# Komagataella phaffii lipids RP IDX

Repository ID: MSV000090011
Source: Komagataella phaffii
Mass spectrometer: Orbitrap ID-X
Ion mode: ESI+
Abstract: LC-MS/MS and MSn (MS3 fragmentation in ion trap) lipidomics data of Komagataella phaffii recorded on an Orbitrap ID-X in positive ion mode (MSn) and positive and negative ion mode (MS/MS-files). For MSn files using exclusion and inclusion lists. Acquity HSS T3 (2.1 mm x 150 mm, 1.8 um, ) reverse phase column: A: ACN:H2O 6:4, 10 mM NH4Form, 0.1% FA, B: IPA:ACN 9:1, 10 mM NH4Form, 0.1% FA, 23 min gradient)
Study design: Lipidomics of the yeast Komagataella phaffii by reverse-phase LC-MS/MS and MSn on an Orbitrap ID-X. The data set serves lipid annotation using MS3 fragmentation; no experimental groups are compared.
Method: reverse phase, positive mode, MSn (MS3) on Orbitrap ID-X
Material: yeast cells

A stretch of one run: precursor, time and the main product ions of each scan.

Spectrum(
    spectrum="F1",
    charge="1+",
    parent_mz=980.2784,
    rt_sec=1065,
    masses=[149.044, 167.055, 221.084, 225.042, 239.095, 281.051, 299.061, 300.062, 355.070, 356.070, 359.028, 360.029, 415.036, 416.037, 418.994, 429.088, 430.088, 545.981],
    heights=[1789, 1750, 2458, 3291, 4970, 1258, 9999, 2397, 6249, 4340, 5546, 3454, 2372, 1810, 883, 2812, 2086, 942]
)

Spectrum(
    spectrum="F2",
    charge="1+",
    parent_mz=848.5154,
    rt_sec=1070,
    masses=[269.281, 309.048, 311.279, 313.165, 373.124, 489.309, 621.155, 699.508, 727.354, 727.682, 743.456, 787.573, 813.420, 818.086, 830.884, 831.583, 832.481, 833.202],
    heights=[477, 374, 398, 558, 1051, 428, 402, 353, 1037, 815, 394, 515, 807, 601, 604, 9999, 605, 377]
)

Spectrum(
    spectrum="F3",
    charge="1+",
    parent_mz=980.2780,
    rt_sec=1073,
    masses=[149.045, 167.055, 221.084, 225.043, 239.094, 281.050, 285.008, 299.061, 341.019, 344.975, 355.069, 359.028, 415.036, 429.088, 495.754, 503.106, 756.213, 928.261],
    heights=[1121, 2339, 2673, 2553, 4663, 1592, 1072, 9999, 718, 676, 6557, 6952, 3330, 3166, 610, 1427, 557, 653]
)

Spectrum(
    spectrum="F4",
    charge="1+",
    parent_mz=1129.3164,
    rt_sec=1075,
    masses=[149.045, 167.055, 221.084, 225.043, 239.094, 240.097, 285.009, 299.061, 300.062, 301.060, 355.070, 356.070, 357.068, 359.028, 360.029, 361.026, 415.036, 429.088],
    heights=[2131, 2612, 2514, 3906, 7773, 1863, 1946, 7494, 1795, 1644, 9999, 4033, 3049, 6386, 2649, 2484, 1629, 3813]
)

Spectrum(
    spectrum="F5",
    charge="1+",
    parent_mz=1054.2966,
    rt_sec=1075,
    masses=[149.044, 167.055, 221.084, 225.042, 239.094, 240.095, 281.051, 285.009, 299.061, 300.062, 355.069, 356.070, 359.028, 360.027, 415.035, 416.037, 429.089, 430.090],
    heights=[1068, 1800, 2232, 2895, 5908, 1383, 1847, 1455, 9120, 3017, 9999, 5566, 5039, 2214, 2494, 1203, 1947, 1156]
)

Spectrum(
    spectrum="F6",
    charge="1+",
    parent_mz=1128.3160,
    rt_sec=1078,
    masses=[149.044, 167.055, 221.084, 225.042, 239.094, 240.095, 281.051, 285.009, 299.061, 300.062, 355.069, 356.070, 359.028, 360.028, 415.036, 416.037, 429.088, 430.088],
    heights=[1465, 2619, 3437, 4167, 6303, 1290, 1756, 2003, 7616, 2433, 9740, 4672, 9999, 3342, 2268, 1219, 3432, 1533]
)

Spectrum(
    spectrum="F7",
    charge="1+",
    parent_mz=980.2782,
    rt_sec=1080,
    masses=[149.045, 167.055, 221.084, 225.042, 239.094, 281.051, 285.009, 292.849, 295.103, 299.061, 341.018, 355.069, 359.028, 415.036, 429.088, 503.107, 601.371, 941.302],
    heights=[1145, 1766, 2074, 2425, 3794, 1577, 1018, 573, 707, 9999, 1226, 6611, 6904, 2790, 3476, 871, 565, 576]
)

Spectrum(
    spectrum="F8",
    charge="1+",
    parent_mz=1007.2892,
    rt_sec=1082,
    masses=[104.980, 115.083, 186.141, 226.952, 283.966, 306.333, 312.997, 391.396, 393.902, 557.781, 565.557, 587.175, 697.901],
    heights=[4682, 5693, 7592, 7670, 8017, 7553, 7978, 9999, 9374, 9237, 9193, 9555, 9184]
)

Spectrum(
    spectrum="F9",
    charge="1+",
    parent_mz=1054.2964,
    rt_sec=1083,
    masses=[149.045, 167.055, 221.084, 225.042, 239.094, 281.051, 285.009, 295.103, 299.061, 341.018, 344.976, 355.046, 355.069, 359.028, 415.036, 429.088, 475.003, 503.106],
    heights=[687, 1673, 2162, 2605, 4348, 1293, 1114, 490, 7690, 564, 829, 672, 9999, 4130, 1659, 1885, 442, 467]
)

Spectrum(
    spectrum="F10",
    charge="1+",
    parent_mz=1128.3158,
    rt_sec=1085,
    masses=[149.044, 167.055, 221.084, 225.043, 239.095, 240.095, 281.051, 285.009, 299.062, 300.062, 355.070, 356.070, 359.029, 360.029, 415.037, 418.996, 429.089, 430.089],
    heights=[1456, 2812, 2966, 3484, 5795, 1494, 1638, 1587, 7358, 2766, 9999, 4453, 7460, 2883, 1800, 1207, 3178, 1986]
)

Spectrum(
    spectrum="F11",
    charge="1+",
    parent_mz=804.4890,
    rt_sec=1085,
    masses=[249.127, 313.302, 373.172, 373.767, 397.464, 417.256, 593.373, 681.393, 683.468, 727.281, 743.483, 744.793, 769.450, 781.239, 786.822, 787.524, 788.046],
    heights=[210, 233, 1061, 256, 271, 261, 219, 282, 1310, 222, 262, 205, 270, 323, 261, 9999, 499]
)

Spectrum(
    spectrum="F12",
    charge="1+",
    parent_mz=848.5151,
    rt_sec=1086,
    masses=[373.178, 490.907, 639.436, 644.755, 712.729, 727.489, 744.460, 771.345, 780.111, 796.050, 804.838, 812.954, 813.438, 825.639, 830.773, 831.136, 831.551, 832.002],
    heights=[2905, 673, 732, 999, 1190, 2104, 597, 633, 705, 895, 643, 662, 1122, 642, 1059, 630, 9999, 1323]
)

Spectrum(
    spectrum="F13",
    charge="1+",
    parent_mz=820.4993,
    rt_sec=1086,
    masses=[371.150, 477.234, 480.661, 504.978, 523.280, 548.765, 595.475, 616.798, 684.849, 699.416, 699.908, 751.947, 752.606, 753.001, 785.500, 803.111, 803.521, 804.095],
    heights=[602, 1185, 933, 596, 620, 860, 1360, 1749, 4716, 7817, 1203, 619, 1774, 1365, 4087, 1127, 9999, 1133]
)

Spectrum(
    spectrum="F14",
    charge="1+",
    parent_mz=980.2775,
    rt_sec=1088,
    masses=[149.045, 167.055, 221.084, 225.043, 239.095, 281.051, 285.009, 295.103, 299.062, 341.018, 355.070, 359.028, 415.037, 429.089, 489.054, 503.107, 790.555, 869.656],
    heights=[1753, 2015, 2389, 2768, 4084, 1900, 1172, 870, 9999, 1031, 6796, 7856, 3669, 3798, 584, 755, 589, 573]
)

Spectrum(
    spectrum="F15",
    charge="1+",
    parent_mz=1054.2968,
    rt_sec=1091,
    masses=[149.044, 167.055, 221.084, 225.043, 239.095, 240.095, 281.051, 285.009, 299.062, 300.062, 355.070, 356.070, 359.028, 360.029, 415.036, 416.037, 429.087, 430.089],
    heights=[2109, 2759, 2683, 3344, 6635, 1255, 1300, 1940, 8774, 2458, 9999, 3557, 5981, 2370, 2937, 1626, 1769, 1804]
)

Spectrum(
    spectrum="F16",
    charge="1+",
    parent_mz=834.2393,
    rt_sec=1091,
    masses=[266.995, 269.012, 281.025, 282.038, 282.992, 327.014, 355.083, 356.094, 357.063, 429.012, 431.044, 503.075, 504.188, 505.208, 770.878, 816.426, 816.783, 817.612],
    heights=[3408, 2095, 2046, 1875, 2002, 863, 9999, 6220, 8276, 1143, 2063, 971, 1305, 1794, 1008, 836, 882, 2162]
)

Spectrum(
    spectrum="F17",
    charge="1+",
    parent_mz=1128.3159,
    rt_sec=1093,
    masses=[149.045, 167.055, 221.084, 225.042, 239.095, 240.095, 281.051, 285.009, 299.061, 300.061, 344.977, 355.070, 356.071, 359.028, 360.029, 415.037, 429.088, 430.089],
    heights=[1446, 2303, 2727, 3864, 5839, 1388, 1183, 1285, 7270, 1776, 984, 9999, 3635, 5424, 1804, 1023, 2488, 2153]
)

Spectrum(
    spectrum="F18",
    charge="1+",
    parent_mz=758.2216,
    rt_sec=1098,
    masses=[123.862, 149.045, 167.055, 202.940, 221.085, 225.043, 226.951, 239.095, 281.051, 287.821, 295.977, 299.062, 319.989, 355.070, 359.028, 415.037, 429.089, 503.106],
    heights=[704, 1540, 2007, 680, 785, 1533, 1415, 2079, 1315, 878, 737, 9999, 793, 3352, 5898, 3686, 3816, 1559]
)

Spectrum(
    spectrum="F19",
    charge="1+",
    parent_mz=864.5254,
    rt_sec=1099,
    masses=[329.133, 353.155, 375.336, 419.198, 477.329, 521.404, 592.836, 639.360, 732.267, 743.527, 744.678, 746.204, 829.516, 829.850, 846.483, 847.524, 848.155, 848.592],
    heights=[1212, 673, 489, 619, 1897, 638, 428, 1368, 474, 8046, 656, 410, 752, 611, 454, 9999, 1230, 801]
)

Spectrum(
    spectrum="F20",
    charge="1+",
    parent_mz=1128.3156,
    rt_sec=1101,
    masses=[149.045, 167.055, 221.085, 225.043, 239.095, 281.051, 285.010, 299.062, 300.063, 355.070, 356.071, 359.029, 360.029, 373.080, 415.038, 416.036, 429.089, 430.091],
    heights=[1847, 2427, 2690, 3293, 7807, 1168, 1649, 7826, 2568, 9999, 5454, 6459, 3252, 1064, 1564, 1236, 2802, 2125]
)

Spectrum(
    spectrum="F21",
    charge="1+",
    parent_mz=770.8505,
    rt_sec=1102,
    masses=[226.951, 294.945, 362.953, 430.114, 430.933, 483.475, 498.126, 498.909, 566.934, 568.060, 634.880, 635.414, 635.772, 702.336, 702.924, 703.843, 753.167, 753.620],
    heights=[714, 287, 2207, 346, 6137, 226, 591, 5849, 5668, 308, 9999, 525, 688, 396, 6064, 240, 301, 273]
)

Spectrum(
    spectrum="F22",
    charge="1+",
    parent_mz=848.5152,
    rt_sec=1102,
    masses=[251.031, 357.275, 373.142, 403.421, 417.361, 593.211, 683.358, 725.306, 727.427, 780.129, 787.482, 813.469, 813.849, 825.379, 830.767, 831.550, 832.176, 832.585],
    heights=[600, 485, 1329, 404, 285, 341, 350, 399, 2038, 389, 810, 298, 456, 361, 324, 9999, 731, 290]
)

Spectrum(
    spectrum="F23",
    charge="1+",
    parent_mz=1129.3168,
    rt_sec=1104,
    masses=[149.045, 167.055, 221.084, 225.042, 239.094, 240.095, 299.061, 300.063, 355.070, 356.071, 357.068, 359.028, 360.029, 361.025, 415.036, 429.088, 430.089, 431.087],
    heights=[1983, 2658, 2237, 3562, 6415, 2108, 8666, 1915, 9999, 3379, 3977, 6879, 2556, 1471, 1672, 2790, 1725, 1941]
)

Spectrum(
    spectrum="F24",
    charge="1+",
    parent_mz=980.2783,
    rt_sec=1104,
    masses=[149.045, 167.055, 221.084, 225.043, 239.095, 281.051, 285.009, 295.103, 299.061, 344.975, 355.070, 359.028, 415.036, 429.088, 441.689, 503.108, 675.314, 754.315],
    heights=[989, 2336, 1656, 2235, 4148, 1383, 972, 893, 9999, 817, 5927, 7192, 2732, 3615, 605, 1092, 665, 594]
)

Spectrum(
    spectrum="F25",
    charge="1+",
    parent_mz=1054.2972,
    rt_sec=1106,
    masses=[149.045, 167.055, 221.084, 225.043, 239.095, 281.051, 285.009, 295.103, 299.062, 341.018, 344.975, 355.070, 359.028, 373.078, 415.037, 429.088, 785.190, 959.239],
    heights=[657, 2474, 2688, 2734, 5595, 1438, 998, 530, 8695, 799, 935, 9999, 5678, 702, 2578, 2101, 536, 653]
)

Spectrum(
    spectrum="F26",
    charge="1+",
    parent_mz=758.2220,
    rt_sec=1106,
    masses=[149.044, 167.055, 221.085, 225.042, 226.951, 239.094, 260.818, 281.051, 299.061, 301.052, 341.018, 355.069, 359.028, 415.036, 429.088, 455.496, 503.106, 521.842],
    heights=[634, 2095, 939, 702, 792, 1888, 534, 1549, 9999, 548, 679, 2541, 4416, 2113, 2561, 607, 1515, 659]
)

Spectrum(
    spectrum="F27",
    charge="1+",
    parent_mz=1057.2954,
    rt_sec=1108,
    masses=[325.115, 326.866, 341.025, 342.012, 342.940, 355.020, 356.110, 356.967, 357.972, 414.995, 429.011, 429.922, 431.081, 432.008, 503.106, 504.096, 505.087, 506.071],
    heights=[2093, 2433, 4436, 2780, 3884, 9584, 9999, 6791, 3669, 2778, 6313, 2347, 5082, 3220, 3623, 3881, 2673, 2256]
)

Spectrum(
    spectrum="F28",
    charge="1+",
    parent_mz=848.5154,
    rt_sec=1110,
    masses=[315.121, 373.286, 417.017, 441.178, 445.168, 637.290, 645.491, 712.903, 725.326, 727.492, 743.361, 787.666, 803.438, 813.980, 825.022, 830.806, 831.550, 832.959],
    heights=[330, 1242, 536, 386, 676, 423, 380, 525, 374, 1410, 634, 471, 388, 530, 355, 767, 9999, 440]
)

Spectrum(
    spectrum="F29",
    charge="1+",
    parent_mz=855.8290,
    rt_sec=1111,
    masses=[351.262, 448.030, 515.890, 583.571, 583.987, 603.598, 651.785, 659.643, 719.925, 748.669, 787.849, 788.859, 803.775, 813.346, 832.804, 838.140, 838.505, 838.861],
    heights=[3496, 2221, 2269, 795, 3830, 9999, 2649, 815, 6928, 1107, 7309, 1511, 825, 795, 985, 943, 912, 1655]
)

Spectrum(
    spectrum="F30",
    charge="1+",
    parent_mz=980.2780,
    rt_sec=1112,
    masses=[149.045, 167.055, 168.990, 221.084, 225.043, 239.095, 281.051, 285.009, 295.102, 299.062, 341.019, 344.976, 355.070, 359.028, 396.092, 415.037, 429.089, 705.938],
    heights=[727, 1712, 471, 1776, 2381, 4140, 1526, 554, 715, 9999, 1046, 591, 5703, 7221, 523, 2605, 3791, 482]
)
